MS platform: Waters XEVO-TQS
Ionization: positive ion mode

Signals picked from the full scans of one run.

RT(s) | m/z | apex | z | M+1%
1261 | 225.630 | 4.7e6 | - | -
1265 | 314.789 | 5.6e6 | - | -
1268 | 144.472 | 6.8e6 | - | -
1268 | 386.091 | 6.2e6 | - | -
1268 | 334.247 | 6.0e6 | - | -
1268 | 269.218 | 6.0e6 | - | -
1268 | 139.287 | 5.9e6 | - | -
1268 | 147.096 | 5.8e6 | - | -
1268 | 101.908 | 5.1e6 | - | -
1268 | 309.733 | 4.5e6 | - | -
1268 | 287.843 | 4.5e6 | - | -
1268 | 172.186 | 4.4e6 | - | -
1271 | 121.750 | 6.4e6 | - | -
1271 | 309.861 | 6.4e6 | - | -
1271 | 81.363 | 5.7e6 | - | -
1271 | 301.156 | 5.6e6 | - | -
1271 | 202.972 | 5.5e6 | - | -
1274 | 217.309 | 9.3e6 | - | -
1274 | 229.022 | 7.1e6 | - | -
1274 | 345.832 | 5.7e6 | - | -
1274 | 171.866 | 5.5e6 | - | -
1274 | 227.998 | 5.4e6 | - | -
1274 | 211.229 | 5.1e6 | - | -
1274 | 172.122 | 4.5e6 | - | -
1274 | 315.237 | 4.4e6 | - | -
1277 | 145.176 | 8.3e6 | - | -
1277 | 229.150 | 6.2e6 | - | -
1277 | 335.143 | 5.5e6 | - | -
1277 | 145.240 | 5.2e6 | - | -
1277 | 141.143 | 4.8e6 | - | -
1280 | 359.145 | 7.6e6 | - | -
1280 | 348.904 | 7.5e6 | - | -
1280 | 300.964 | 6.4e6 | - | -
1280 | 345.704 | 5.1e6 | - | -
1280 | 200.156 | 5.0e6 | - | -
1284 | 228.702 | 6.3e6 | - | -
1284 | 275.106 | 5.6e6 | - | -
1284 | 141.015 | 5.5e6 | - | -
1284 | 304.484 | 5.2e6 | - | -
1284 | 304.612 | 4.8e6 | - | -
1287 | 228.638 | 6.0e6 | - | -
1287 | 289.059 | 5.6e6 | - | -
1287 | 203.100 | 4.4e6 | - | -
1290 | 412.717 | 6.2e6 | - | -
1290 | 140.695 | 6.1e6 | - | -
1290 | 315.045 | 6.0e6 | - | -
1290 | 228.062 | 5.9e6 | - | -
1290 | 304.676 | 5.8e6 | - | -
1290 | 346.088 | 4.7e6 | - | -
1290 | 360.553 | 4.7e6 | - | -
1293 | 193.691 | 7.4e6 | - | -
1293 | 315.173 | 5.8e6 | - | -
1293 | 202.844 | 5.2e6 | - | -
1293 | 336.935 | 4.5e6 | - | -
1296 | 288.867 | 6.0e6 | - | -
1296 | 280.802 | 5.3e6 | - | -
1296 | 413.357 | 4.9e6 | - | -
1296 | 260.705 | 4.5e6 | - | -
1296 | 301.220 | 4.5e6 | - | -
1299 | 202.780 | 5.7e6 | - | -
1299 | 286.947 | 5.4e6 | - | -
1299 | 416.877 | 5.3e6 | - | -
1303 | 301.028 | 6.7e6 | - | -
1303 | 199.964 | 6.4e6 | - | -
1303 | 309.925 | 5.2e6 | - | -
1303 | 334.503 | 4.5e6 | - | -
1306 | 147.032 | 8.6e6 | - | -
1306 | 139.287 | 5.8e6 | - | -
1309 | 194.268 | 7.8e6 | - | -
1309 | 140.375 | 6.3e6 | - | -
1309 | 314.661 | 5.6e6 | - | -
1309 | 314.725 | 5.0e6 | - | -
1312 | 193.820 | 8.4e6 | - | -
1312 | 304.548 | 6.8e6 | - | -
1312 | 203.036 | 6.0e6 | - | -
1312 | 301.092 | 5.7e6 | - | -
1312 | 314.917 | 5.7e6 | - | -
1312 | 227.998 | 5.0e6 | - | -
1312 | 349.160 | 5.0e6 | - | -
1312 | 260.961 | 4.8e6 | - | -
1315 | 193.884 | 8.3e6 | - | -
1315 | 252.256 | 5.9e6 | - | -
1315 | 172.186 | 5.4e6 | - | -
1315 | 348.648 | 5.4e6 | - | -
1318 | 193.755 | 8.5e6 | - | -
1318 | 265.633 | 8.1e6 | - | -
1318 | 412.717 | 5.6e6 | - | -
1318 | 146.712 | 5.6e6 | - | -
1318 | 122.006 | 5.2e6 | - | -
1318 | 227.742 | 4.9e6 | - | -
1318 | 348.712 | 4.6e6 | - | -
1322 | 336.231 | 6.0e6 | - | -
1325 | 210.525 | 8.3e6 | - | -
1325 | 193.628 | 7.9e6 | - | -
1325 | 349.096 | 6.2e6 | - | -
1325 | 171.802 | 6.0e6 | - | -
1325 | 412.653 | 5.7e6 | - | -
1325 | 300.644 | 5.6e6 | - | -
1325 | 140.823 | 5.5e6 | - | -
1325 | 172.122 | 5.1e6 | - | -
1325 | 261.025 | 5.0e6 | - | -
1328 | 306.533 | 6.8e6 | - | -
1328 | 334.695 | 6.0e6 | - | -
1328 | 140.695 | 5.9e6 | - | -
1328 | 180.378 | 5.0e6 | - | -
1331 | 194.140 | 9.1e6 | - | -
1331 | 194.012 | 8.5e6 | - | -
1331 | 358.825 | 7.0e6 | - | -
1331 | 307.237 | 6.0e6 | - | -
1331 | 350.888 | 5.8e6 | - | -
1331 | 288.803 | 5.6e6 | - | -
1331 | 202.908 | 5.3e6 | - | -
1331 | 301.220 | 4.8e6 | - | -
1334 | 183.515 | 7.5e6 | - | -
1334 | 253.344 | 5.8e6 | - | -
1334 | 246.688 | 4.5e6 | - | -
1341 | 266.145 | 7.5e6 | - | -
1341 | 216.541 | 7.0e6 | - | -
1341 | 260.961 | 6.8e6 | - | -
1341 | 349.032 | 6.2e6 | - | -
1341 | 348.648 | 6.2e6 | - | -
1341 | 288.931 | 5.9e6 | - | -
1341 | 98.260 | 5.9e6 | - | -
1344 | 314.981 | 6.3e6 | - | -
1344 | 358.761 | 6.2e6 | - | -
1344 | 334.247 | 5.8e6 | - | -
1347 | 333.671 | 9.3e6 | - | -
1347 | 416.813 | 6.3e6 | - | -
1347 | 334.567 | 5.6e6 | - | -
1347 | 202.972 | 5.3e6 | - | -
1347 | 335.143 | 5.0e6 | - | -
1347 | 335.591 | 4.6e6 | - | -
1350 | 335.783 | 7.7e6 | - | -
1350 | 141.015 | 6.4e6 | - | -
1350 | 253.728 | 5.8e6 | - | -
1350 | 413.357 | 5.0e6 | - | -
1353 | 333.991 | 9.5e6 | - | -
1353 | 307.237 | 6.9e6 | - | -
1353 | 360.489 | 6.2e6 | - | -
1353 | 297.700 | 5.7e6 | - | -
1353 | 201.308 | 4.8e6 | - | -
1356 | 334.695 | 7.2e6 | - | -
1356 | 288.995 | 6.4e6 | - | -
1356 | 253.984 | 5.4e6 | - | -
1356 | 211.229 | 5.2e6 | - | -
1356 | 141.143 | 5.0e6 | - | -
1359 | 350.568 | 5.6e6 | - | -
1359 | 345.960 | 5.3e6 | - | -
1359 | 433.135 | 5.1e6 | - | -
1359 | 171.866 | 5.0e6 | - | -
1363 | 333.735 | 9.5e6 | - | -
1363 | 252.384 | 6.4e6 | - | -
1363 | 265.505 | 6.0e6 | - | -
1363 | 272.098 | 5.8e6 | - | -
1366 | 514.421 | 7.7e6 | - | -
1366 | 266.273 | 6.0e6 | - | -
1369 | 271.778 | 7.1e6 | - | -
1369 | 263.265 | 6.8e6 | - | -
1372 | 266.081 | 8.7e6 | - | -
1372 | 194.204 | 8.4e6 | - | -
1372 | 358.889 | 7.8e6 | - | -
1372 | 416.749 | 7.7e6 | - | -
1372 | 335.015 | 6.4e6 | - | -
1372 | 288.867 | 5.4e6 | - | -
1375 | 334.119 | 8.4e6 | - | -
1375 | 265.441 | 8.4e6 | - | -
1375 | 265.569 | 6.6e6 | - | -
1375 | 104.596 | 6.2e6 | - | -
1375 | 271.842 | 6.0e6 | - | -
1375 | 306.533 | 5.3e6 | - | -
1378 | 186.523 | 8.9e6 | - | -
1378 | 335.719 | 7.1e6 | - | -
1378 | 514.997 | 6.7e6 | - | -
1378 | 348.968 | 6.4e6 | - | -
1378 | 416.621 | 5.8e6 | - | -
1382 | 514.677 | 7.6e6 | - | -
1382 | 351.016 | 6.1e6 | - | -
1382 | 228.702 | 5.7e6 | - | -
1382 | 410.797 | 5.6e6 | - | -
1382 | 314.917 | 5.2e6 | - | -
1385 | 432.623 | 8.6e6 | - | -
1385 | 432.559 | 7.8e6 | - | -
1385 | 432.495 | 7.3e6 | - | -
1385 | 514.357 | 7.0e6 | - | -
1385 | 350.760 | 6.7e6 | - | -
1385 | 350.696 | 6.4e6 | - | -
1385 | 315.109 | 6.2e6 | - | -
1385 | 426.926 | 5.5e6 | - | -
1385 | 105.236 | 5.1e6 | - | -
1388 | 432.687 | 9.4e6 | - | -
1388 | 432.879 | 9.0e6 | - | -
1388 | 514.869 | 9.0e6 | - | -
1388 | 514.805 | 7.7e6 | - | -
1388 | 514.549 | 7.1e6 | - | -
1388 | 266.209 | 6.7e6 | - | -
1388 | 271.970 | 6.4e6 | - | -
1388 | 433.135 | 6.3e6 | - | -
1388 | 416.941 | 6.1e6 | - | -
1388 | 247.072 | 6.1e6 | - | -
1388 | 426.862 | 5.1e6 | - | -
